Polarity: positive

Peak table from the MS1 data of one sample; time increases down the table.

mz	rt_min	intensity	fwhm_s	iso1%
760.747	17.47	8.8e0	4	-
619.592	17.48	3.1e1	7	-
688.669	17.48	3.0e1	3	-
563.512	17.48	2.8e1	3	-
570.464	17.48	1.6e1	3	-
596.614	17.49	3.7e1	3	-
623.634	17.49	2.9e1	4	-
588.534	17.50	2.6e1	5	-
575.534	17.50	2.5e1	7	-
545.484	17.50	2.4e1	6	-
523.484	17.50	2.0e1	4	-
570.599	17.50	1.5e1	3	-
124.091	17.50	1.5e1	6	-
645.510	17.50	9.9e0	3	-
699.639	17.50	9.1e0	4	-
565.550	17.50	3.7e1	3	-
678.688	17.50	2.7e1	5	-
562.540	17.51	3.4e1	7	-
554.567	17.51	3.2e1	3	-
627.557	17.51	2.4e1	4	-
612.546	17.51	1.8e1	5	-
111.022	17.51	7.1e0	5	-
616.577	17.52	3.4e1	4	-
649.636	17.52	2.6e1	6	-
508.491	17.52	2.0e1	12	-
701.678	17.52	1.7e1	5	-
675.656	17.52	1.7e1	6	-
525.501	17.52	1.3e1	6	-
744.729	17.52	1.1e1	3	-
217.104	17.53	3.2e1	5	-
631.600	17.53	1.9e1	3	-
149.930	17.53	1.7e1	6	-
504.441	17.53	1.4e1	6	-
484.487	17.53	1.1e1	4	-
707.502	17.53	8.1e0	6	-
550.536	17.54	4.2e1	5	-
561.505	17.54	2.5e1	7	-
629.578	17.54	2.1e1	5	-
643.582	17.54	2.0e1	7	-
514.521	17.54	1.3e1	7	-
124.087	17.54	1.3e1	3	-
593.581	17.55	4.0e1	9	-
413.284	17.55	2.8e1	4	-
647.616	17.55	2.7e1	5	-
537.517	17.55	2.5e1	8	-
635.639	17.55	2.2e1	4	-
496.485	17.55	2.0e1	4	-
579.551	17.55	3.8e1	5	-
339.347	17.55	2.2e1	2	-
597.616	17.55	2.0e1	5	-
559.497	17.55	1.9e1	6	-
612.653	17.55	1.2e1	4	-
513.512	17.55	8.1e0	6	-
670.627	17.56	2.1e1	3	-
570.483	17.56	2.1e1	4	-
532.485	17.56	1.8e1	8	-
257.136	17.56	1.1e1	5	-
581.573	17.57	2.9e1	12	-
658.628	17.57	2.8e1	8	-
617.563	17.57	2.7e1	5	-
524.509	17.57	2.7e1	6	-
601.528	17.57	2.5e1	4	-
645.604	17.57	2.3e1	7	-
586.532	17.57	2.2e1	9	-
591.560	17.58	3.3e1	10	-
128.143	17.58	2.8e1	3	-
706.713	17.58	1.8e1	5	-
136.018	17.58	9.1e0	5	-
143.158	17.58	9.1e0	3	-
599.516	17.59	2.5e1	3	-
716.697	17.59	1.9e1	4	-
553.546	17.59	1.7e1	5	-
124.083	17.59	1.3e1	6	-
660.631	17.60	3.5e1	4	-
413.269	17.60	3.2e1	11	-
639.542	17.60	1.4e1	5	-
129.988	17.61	3.1e1	12	-
652.671	17.61	2.9e1	5	-
145.987	17.61	2.8e1	4	-
401.936	17.61	2.4e1	5	-
529.451	17.61	1.4e1	4	-
173.075	17.61	9.1e0	5	-
614.554	17.61	2.8e1	5	-
537.523	17.61	2.4e1	5	-
562.531	17.61	2.1e1	3	-
571.496	17.61	2.1e1	6	-
677.688	17.61	1.4e1	5	-
575.402	17.61	1.2e1	6	-
393.288	17.61	8.1e0	5	-
576.545	17.62	3.4e1	3	-
512.510	17.62	1.9e1	12	-
141.141	17.62	1.8e1	4	-
469.924	17.63	3.5e1	5	-
526.535	17.63	2.7e1	7	-
157.083	17.63	1.3e1	10	-
616.566	17.64	3.6e1	3	-
623.601	17.64	2.8e1	5	-
704.681	17.64	2.6e1	5	-
546.503	17.64	2.3e1	4	-
647.597	17.64	2.2e1	4	-
556.582	17.64	1.5e1	4	-
644.610	17.65	3.5e1	6	-
462.848	17.65	1.8e1	6	-
773.787	17.65	1.6e1	5	-
677.595	17.65	1.5e1	7	-
634.882	17.66	3.4e1	5	-
326.879	17.66	3.2e1	11	-
521.477	17.66	1.8e1	4	-
505.435	17.66	1.3e1	5	-
577.541	17.66	4.0e1	5	-
588.531	17.66	3.4e1	4	-
510.493	17.66	2.7e1	6	-
938.751	17.66	1.3e1	4	-
970.729	17.66	9.1e0	6	-
674.665	17.67	3.8e1	4	-
567.556	17.67	3.3e1	5	-
565.550	17.67	3.3e1	5	-
680.678	17.67	3.1e1	9	-
633.608	17.67	2.7e1	6	-
598.615	17.67	2.4e1	4	-
523.513	17.67	2.3e1	3	-
545.477	17.68	2.1e1	4	-
658.603	17.69	3.1e1	5	-
469.930	17.69	2.8e1	5	-
145.983	17.69	2.0e1	4	-
720.702	17.69	1.8e1	5	-
508.477	17.69	1.8e1	4	-
630.582	17.70	4.2e1	3	-
628.578	17.70	2.9e1	7	-
613.543	17.70	2.6e1	5	-
525.520	17.70	2.1e1	4	-
607.574	17.71	3.8e1	5	-
273.168	17.71	3.3e1	4	-
623.603	17.71	2.8e1	5	-
537.508	17.71	2.7e1	7	-
547.487	17.71	2.1e1	8	-
612.610	17.72	3.1e1	7	-
700.662	17.72	1.9e1	3	-
124.088	17.72	1.0e1	4	-
554.557	17.72	4.0e1	8	-
526.521	17.72	3.1e1	3	-
704.686	17.72	2.9e1	5	-
574.527	17.72	2.9e1	4	-
519.461	17.72	2.1e1	5	-
339.345	17.72	1.8e1	4	-
173.081	17.72	1.5e1	3	-
576.551	17.73	3.6e1	3	-
586.525	17.73	2.5e1	5	-
553.539	17.73	2.5e1	3	-
708.714	17.73	2.4e1	3	-
406.327	17.73	2.2e1	7	-
609.460	17.75	3.4e1	6	-
563.518	17.75	3.3e1	6	-
534.492	17.75	2.3e1	6	-
532.479	17.75	1.9e1	5	-
129.992	17.76	3.2e1	3	-
559.485	17.76	1.8e1	4	-
732.724	17.76	1.5e1	4	-
519.472	17.76	1.3e1	3	-
548.524	17.77	3.9e1	3	-
589.534	17.77	3.9e1	6	-
619.592	17.77	3.4e1	11	-
611.500	17.77	2.4e1	5	-
492.461	17.77	1.7e1	4	-
478.432	17.77	9.1e0	2	-
646.628	17.77	4.0e1	5	-
273.172	17.77	4.0e1	3	-
550.526	17.77	3.8e1	3	-
605.572	17.77	3.7e1	7	-
609.605	17.78	3.3e1	5	-
603.560	17.78	2.9e1	9	-
631.595	17.79	2.9e1	5	-
635.632	17.79	2.7e1	3	-
666.642	17.79	2.4e1	4	-
626.643	17.80	2.8e1	5	-
625.655	17.82	2.5e1	4	-
183.961	17.83	3.6e1	4	-
201.973	17.83	2.8e1	4	-
108.965	17.83	2.5e1	3	-
508.707	17.83	2.5e1	6	-
608.640	17.83	2.4e1	5	-
125.964	17.84	2.9e1	4	-
127.966	17.84	1.6e1	10	-
387.812	17.87	1.9e1	3	-
139.468	17.88	1.6e1	3	-
405.800	17.88	1.3e1	7	-
143.920	17.88	1.0e1	3	-
592.652	17.89	2.1e1	4	-
214.892	17.89	2.1e1	4	-
140.995	17.90	1.9e1	4	-
112.957	17.91	4.1e1	6	-
140.959	17.91	3.5e1	4	-
410.768	17.91	1.8e1	6	-
175.958	17.91	6.1e0	3	-
420.785	17.92	3.7e1	3	-
291.858	17.92	2.0e1	3	-
110.519	17.93	3.2e1	13	-
129.953	17.93	2.1e1	3	-
163.989	17.93	1.9e1	8	-
108.960	17.93	9.1e0	3	-
144.985	17.94	2.9e1	12	-
230.880	17.94	2.7e1	4	-
510.841	17.94	1.1e1	3	-
712.570	17.94	5.4e0	4	-
117.939	17.95	3.1e1	4	-
292.858	17.95	8.1e0	5	-
494.809	17.96	3.3e1	9	-
109.021	17.96	2.0e1	11	-
364.787	17.96	8.1e0	4	-
379.786	17.96	6.0e0	3	-
262.863	17.97	2.4e1	11	-
127.454	17.97	1.8e1	7	-
176.973	17.97	1.8e1	8	-
103.963	17.97	8.7e0	6	-
100.011	17.97	7.1e0	7	-
260.879	17.98	3.2e1	6	-
406.783	17.98	1.9e1	6	-
172.960	17.98	1.5e1	3	-
367.806	17.99	7.2e0	5	-
199.988	17.99	2.3e1	7	-
180.991	17.99	1.8e1	3	-
450.748	17.99	9.1e0	3	-
480.717	18.00	3.6e1	4	-
451.794	18.01	1.8e1	9	-
404.814	18.01	1.6e1	3	-
136.463	18.01	1.4e1	7	-
130.007	18.01	1.0e1	5	-
525.719	18.02	1.6e1	4	-
365.794	18.02	1.0e1	6	-
252.900	18.02	7.3e0	6	-
121.958	18.02	6.1e0	3	-
336.856	18.03	7.7e0	5	-
206.941	18.03	5.3e0	5	-
509.718	18.04	3.3e1	13	-
318.793	18.04	2.5e1	7	-
288.892	18.04	2.4e1	7	-
242.882	18.04	1.4e1	4	-
410.808	18.05	8.1e0	5	-
392.802	18.05	5.1e0	4	-
125.468	18.05	8.1e0	4	-
217.863	18.06	1.8e1	10	-
218.871	18.06	1.6e1	4	-
140.997	18.06	1.4e1	7	-
110.521	18.07	2.4e1	5	-
129.957	18.07	1.4e1	7	-
122.968	18.07	8.1e0	3	-
581.634	18.07	8.1e0	4	-
433.735	18.07	4.3e0	6	-
115.970	18.08	4.1e1	7	-
512.830	18.08	2.5e1	5	-
131.973	18.08	2.5e1	9	-
152.999	18.08	1.5e1	4	-
200.425	18.08	1.1e1	5	-
247.860	18.09	1.9e1	4	-
525.716	18.09	1.7e1	6	-
225.898	18.09	9.1e0	4	-
671.641	18.09	9.1e0	2	-
244.873	18.10	3.3e1	7	-
261.878	18.10	1.8e1	7	-
108.961	18.10	8.1e0	4	-
117.943	18.10	2.7e1	4	-
242.885	18.10	1.5e1	2	-
406.786	18.11	1.7e1	4	-
598.638	18.11	9.1e0	4	-
464.721	18.11	8.1e0	4	-
263.866	18.12	3.9e1	8	-
481.722	18.12	2.1e1	7	-
109.024	18.12	9.8e0	3	-
115.964	18.13	3.4e1	6	-
146.976	18.13	1.6e1	5	-
552.656	18.13	1.3e1	4	-
236.942	18.13	9.1e0	4	-
260.879	18.14	2.3e1	5	-
282.824	18.14	6.1e0	3	-
259.896	18.15	4.0e1	5	-
304.889	18.15	2.4e1	8	-
160.973	18.16	1.1e1	6	-
103.957	18.16	6.1e0	4	-
158.014	18.16	5.6e0	3	-
113.896	18.16	4.1e0	4	-
305.903	18.16	1.7e1	3	-
138.977	18.16	8.1e0	4	-
122.963	18.16	4.1e0	3	-
115.968	18.17	3.5e1	11	-
110.523	18.19	1.5e1	5	-
245.874	18.19	6.1e0	4	-
451.779	18.20	1.2e1	4	-
538.719	18.20	7.1e0	5	-
599.623	18.21	9.1e0	4	-
305.897	18.21	1.8e1	3	-
364.803	18.21	1.4e1	5	-
140.998	18.21	1.1e1	3	-
124.968	18.21	5.2e0	4	-
512.830	18.22	1.2e1	4	-
193.917	18.22	1.1e1	6	-
306.911	18.22	5.1e0	4	-
112.013	18.24	1.1e1	3	-
131.936	18.25	1.2e1	3	-
260.883	18.25	1.1e1	4	-
184.988	18.26	2.0e1	4	-
262.861	18.26	1.5e1	4	-
136.463	18.26	5.1e0	4	-
263.867	18.26	3.8e1	7	-
157.997	18.26	1.5e1	9	-
341.836	18.27	6.3e0	4	-
139.015	18.27	5.8e0	4	-
278.916	18.27	4.2e0	3	-
413.754	18.27	4.0e0	3	-
117.936	18.28	2.4e1	14	-
275.897	18.29	2.2e1	6	-
276.897	18.30	2.5e1	4	-
100.933	18.30	1.2e1	4	-
289.922	18.30	4.1e0	3	-
140.960	18.31	1.8e1	11	-
148.984	18.31	5.1e0	5	-
107.949	18.31	4.1e0	8	-
138.965	18.31	4.1e0	6	-
238.380	18.31	3.0e0	5	-
163.944	18.32	1.0e1	9	-
101.968	18.32	6.6e0	7	-
275.886	18.32	2.0e1	4	-
117.929	18.33	1.1e1	3	-
411.770	18.33	3.0e0	2	-
114.077	18.33	3.0e0	5	-
130.012	18.34	8.1e0	4	-
108.953	18.34	4.3e0	3	-
137.966	18.35	1.0e1	13	-
100.008	18.35	3.7e0	4	-
115.965	18.36	1.7e1	4	-
481.715	18.36	4.1e0	5	-
117.937	18.37	3.1e1	3	-
140.997	18.37	7.1e0	4	-
201.856	18.37	3.0e0	4	-
281.047	18.38	3.0e0	4	-
130.002	18.39	5.1e0	5	-
149.948	18.40	1.1e1	3	-
135.948	18.41	1.4e1	7	-
425.778	18.41	5.1e0	3	-
115.969	18.42	1.9e1	7	-
241.886	18.42	1.8e1	12	-
103.957	18.42	3.0e0	2	-
304.901	18.44	1.7e1	5	-
156.968	18.44	1.4e1	8	-
303.887	18.44	1.3e1	5	-
363.801	18.45	1.4e1	4	-
512.831	18.45	1.0e1	7	-
131.936	18.45	4.1e0	5	-
365.785	18.45	3.0e0	4	-
111.024	18.46	1.1e1	6	-
180.990	18.46	3.0e0	3	-
184.985	18.47	1.2e1	3	-
154.966	18.48	1.7e1	9	-
293.855	18.48	8.2e0	4	-
235.868	18.48	6.3e0	6	-
410.793	18.48	5.1e0	6	-
100.512	18.48	6.1e0	6	-
111.974	18.50	2.6e1	6	-
107.953	18.50	1.4e1	11	-
144.987	18.50	6.1e0	4	-
145.930	18.52	3.6e1	5	-
138.958	18.52	4.1e0	6	-
263.870	18.53	2.2e1	12	-
139.027	18.54	4.1e0	3	-
193.925	18.55	1.1e1	11	-
471.801	18.55	5.1e0	5	-
217.858	18.57	5.1e0	3	-
126.950	18.58	6.1e0	3	-
135.949	18.59	2.4e1	6	-
184.981	18.59	1.3e1	12	-
140.963	18.59	1.0e1	3	-
420.791	18.59	5.1e0	3	-
100.933	18.60	1.1e1	5	-
265.882	18.60	6.1e0	4	-
112.956	18.61	1.5e1	5	-
242.879	18.63	6.1e0	5	-
305.892	18.64	4.3e0	4	-
139.969	18.65	3.9e1	5	-
156.967	18.65	1.5e1	6	-
300.891	18.65	3.9e0	3	-
258.892	18.66	3.3e1	7	-
117.935	18.66	3.2e1	6	-
246.865	18.66	2.8e1	4	-
146.941	18.66	2.0e1	3	-
193.917	18.66	8.3e0	5	-
408.780	18.68	1.8e1	5	-
116.949	18.69	3.0e0	6	-
163.940	18.70	1.6e1	7	-
112.961	18.70	8.1e0	7	-
149.951	18.70	8.1e0	8	-
101.965	18.70	6.1e0	9	-
106.991	18.70	6.1e0	7	-
115.976	18.70	5.1e0	6	-
154.970	18.71	8.9e0	5	-
126.962	18.72	6.1e0	4	-
108.963	18.72	4.1e0	4	-
412.772	18.73	6.1e0	5	-
145.933	18.74	4.2e1	7	-
287.890	18.74	6.7e0	4	-
259.885	18.74	5.1e0	5	-
103.960	18.74	4.1e0	5	-
